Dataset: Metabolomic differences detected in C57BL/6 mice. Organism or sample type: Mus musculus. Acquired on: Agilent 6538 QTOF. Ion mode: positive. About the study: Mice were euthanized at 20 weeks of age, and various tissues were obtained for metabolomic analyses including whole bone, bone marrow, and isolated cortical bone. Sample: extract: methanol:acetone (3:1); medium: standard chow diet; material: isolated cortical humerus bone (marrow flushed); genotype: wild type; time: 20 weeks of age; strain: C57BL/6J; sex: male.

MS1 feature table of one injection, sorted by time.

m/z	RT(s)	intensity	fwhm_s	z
1221.974	381	1.2e3	78	-
161.101	381	1.2e3	15	-
165.135	381	1.2e3	22	-
886.527	381	1.1e3	10	-
548.288	382	2.5e3	31	1
851.552	382	1.6e3	11	-
256.255	382	1.3e3	11	-
254.144	382	1.3e3	26	-
133.072	383	1.3e3	27	-
526.306	385	7.1e3	25	-
182.958	385	2.3e3	46	-
127.959	385	1.2e3	15	-
522.276	385	1.1e3	12	-
666.426	386	1.8e3	7	-
164.925	386	1.7e3	75	-
310.016	386	1.2e3	12	-
166.133	387	4.6e3	11	-
643.279	387	1.8e3	19	1
143.953	387	1.1e3	11	-
230.092	389	3.0e3	20	-
603.284	389	2.2e3	15	-
111.088	389	1.6e3	16	-
149.935	389	1.6e3	12	-
408.292	389	1.5e3	10	-
225.985	389	1.4e3	18	-
568.289	390	4.3e3	8	-
557.825	390	4.2e3	10	2
138.965	390	2.1e3	50	-
188.031	390	2.1e3	26	-
549.307	390	1.7e3	10	-
189.134	390	1.5e3	27	-
149.021	391	4.6e3	20	-
146.014	391	3.5e3	12	-
186.100	391	2.9e3	48	-
650.435	391	1.5e3	8	-
245.095	391	1.5e3	75	-
339.880	391	1.2e3	22	-
638.393	391	1.2e3	7	-
139.984	393	2.2e3	119	-
279.927	393	2.1e3	25	-
116.970	393	1.6e3	27	-
337.883	393	1.5e3	22	-
295.147	393	1.1e3	27	-
123.962	394	2.8e3	10	-
129.929	394	1.9e3	8	-
277.923	394	1.8e3	8	-
161.106	394	1.7e3	23	-
811.661	396	3.7e3	7	-
813.673	396	3.7e3	8	1
151.121	396	1.4e3	7	-
281.921	396	1.4e3	15	-
835.656	396	1.1e3	8	-
596.351	397	3.0e3	8	-
623.308	397	1.9e3	27	-
334.115	397	1.5e3	10	-
168.151	397	1.2e3	18	-
240.127	398	1.7e3	19	-
335.987	398	1.3e3	7	-
241.152	400	3.1e3	12	-
731.601	400	1.9e3	10	-
366.137	400	1.8e3	10	-
134.928	400	1.6e3	63	-
622.396	400	1.4e3	10	-
344.158	400	1.3e3	10	-
156.074	400	1.1e3	22	-
217.103	401	4.7e3	49	-
380.117	401	2.4e3	11	-
254.244	401	1.1e3	16	-
646.397	401	1.1e3	10	-
725.546	402	6.6e3	7	-
203.145	402	5.0e3	26	-
242.126	402	4.4e3	11	-
286.117	402	4.4e3	11	-
590.302	402	3.5e3	5	-
309.104	402	2.6e3	11	-
343.281	402	2.4e3	7	-
370.241	402	1.8e3	5	-
324.072	402	1.8e3	10	-
264.109	402	1.7e3	10	-
395.872	402	1.5e3	11	-
380.246	402	1.3e3	8	-
221.030	404	7.3e3	8	-
183.057	404	4.9e3	11	-
579.838	404	4.4e3	8	-
331.996	404	3.5e3	20	-
701.551	404	2.4e3	7	-
608.386	404	2.3e3	10	-
333.995	404	2.3e3	23	-
220.064	404	2.1e3	16	-
358.136	404	2.0e3	11	-
300.054	404	1.7e3	19	-
349.176	404	1.3e3	98	-
594.365	405	3.0e3	8	-
232.106	405	1.8e3	8	-
225.128	405	1.7e3	15	-
264.262	405	1.2e3	7	-
151.935	405	1.2e3	42	-
200.079	406	4.3e3	7	-
298.076	406	3.6e3	8	-
132.928	406	2.2e3	82	-
